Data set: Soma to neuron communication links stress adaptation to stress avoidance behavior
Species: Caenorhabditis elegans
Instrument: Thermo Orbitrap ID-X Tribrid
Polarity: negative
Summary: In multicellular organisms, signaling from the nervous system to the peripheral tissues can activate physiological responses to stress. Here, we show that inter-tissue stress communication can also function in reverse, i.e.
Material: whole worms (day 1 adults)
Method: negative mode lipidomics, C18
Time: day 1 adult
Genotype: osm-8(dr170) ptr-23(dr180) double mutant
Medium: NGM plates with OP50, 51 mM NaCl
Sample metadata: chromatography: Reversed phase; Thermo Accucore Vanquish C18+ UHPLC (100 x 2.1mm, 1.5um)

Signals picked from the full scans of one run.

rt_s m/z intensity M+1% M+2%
348 454.1926 5.6e4 - -
348 321.1918 5.3e4 - -
348 436.2268 4.4e4 - -
350 758.4971 2.2e5 31 -
350 579.5357 2.2e5 - -
350 459.2702 2.2e5 33 -
350 884.5644 1.4e5 64 -
350 810.4918 1.1e5 - -
350 391.2518 1.1e5 - -
350 886.5798 1.1e5 - -
350 281.1030 7.7e4 - -
350 904.5691 6.8e4 - -
350 541.3743 6.5e4 - -
350 637.1996 6.2e4 - -
350 333.1190 5.4e4 - -
350 436.1821 4.7e4 - -
350 513.3794 4.4e4 - -
350 485.3481 4.4e4 - -
350 494.2237 4.3e4 - -
350 357.1188 4.3e4 - -
350 393.1763 4.3e4 - -
351 797.4389 3.1e5 - -
351 509.1701 2.2e5 29 -
351 475.3456 1.9e5 - -
351 569.1912 1.2e5 - -
351 541.4470 1.1e5 - -
351 295.2278 9.2e4 - -
351 497.3481 6.5e4 - -
351 443.3012 5.6e4 - -
351 360.1742 5.5e4 - -
351 882.5266 5.0e4 - -
351 567.2658 4.6e4 - -
351 258.1427 4.3e4 - -
351 477.1975 4.2e4 - -
353 283.2740 1.2e5 - -
353 866.5541 6.3e4 - -
353 371.1342 6.0e4 - -
353 525.3792 4.7e4 - -
354 862.5790 1.1e5 - -
354 848.5646 8.8e4 - -
354 820.5127 7.5e4 - -
356 370.3041 5.5e4 - -
356 337.2361 4.4e4 - -
357 956.5833 5.6e4 - -
357 455.2284 5.3e4 - -
357 441.2491 5.1e4 - -
357 280.2362 4.3e4 - -
359 517.2287 5.0e4 - -
359 563.2706 4.7e4 - -
360 924.5598 1.4e5 - -
360 297.2070 6.3e4 - -
360 920.5650 5.8e4 - -
360 655.4938 5.6e4 - -
360 415.3062 5.2e4 - -
360 353.3057 4.4e4 - -
360 471.2961 4.3e4 - -
360 462.2423 4.3e4 - -
362 506.2429 2.6e5 54 -
362 762.5340 2.4e5 34 -
362 858.5840 1.0e5 - -
362 742.5620 8.7e4 - -
362 589.3052 8.7e4 - -
362 358.1950 4.9e4 - -
362 441.3220 4.7e4 - -
362 740.4866 4.5e4 - -
363 427.2147 2.7e5 - -
363 727.5186 2.7e5 52 -
363 479.2236 2.4e5 36 45
363 887.5013 2.2e5 75 -
363 359.1523 2.0e5 - -
363 557.2402 7.9e4 - -
363 603.3210 6.8e4 - -
363 403.2699 6.6e4 - -
363 798.5276 5.6e4 - -
363 503.2684 5.4e4 - -
363 455.3376 4.9e4 - -
363 254.2205 4.9e4 - -
363 771.5010 4.4e4 - -
363 372.1743 4.2e4 - -
365 940.5303 1.8e5 67 -
365 565.2846 1.3e5 46 -
365 533.2603 1.1e5 - -
365 699.5393 7.7e4 - -
365 369.2279 6.6e4 - -
365 515.2858 6.1e4 - -
365 476.2581 5.7e4 - -
365 290.1325 5.5e4 - -
365 353.1965 5.5e4 - -
365 459.2959 4.7e4 - -
365 843.5576 4.5e4 - -
365 861.5019 4.2e4 - -
366 782.4970 1.6e5 46 -
366 698.5360 9.4e4 - -
366 539.4679 6.5e4 - -
366 390.3124 6.2e4 - -
366 383.3162 5.4e4 - -
366 866.5545 5.2e4 - -
366 529.2652 4.8e4 - -
366 314.0100 4.3e4 - -
368 882.5492 1.8e5 62 -
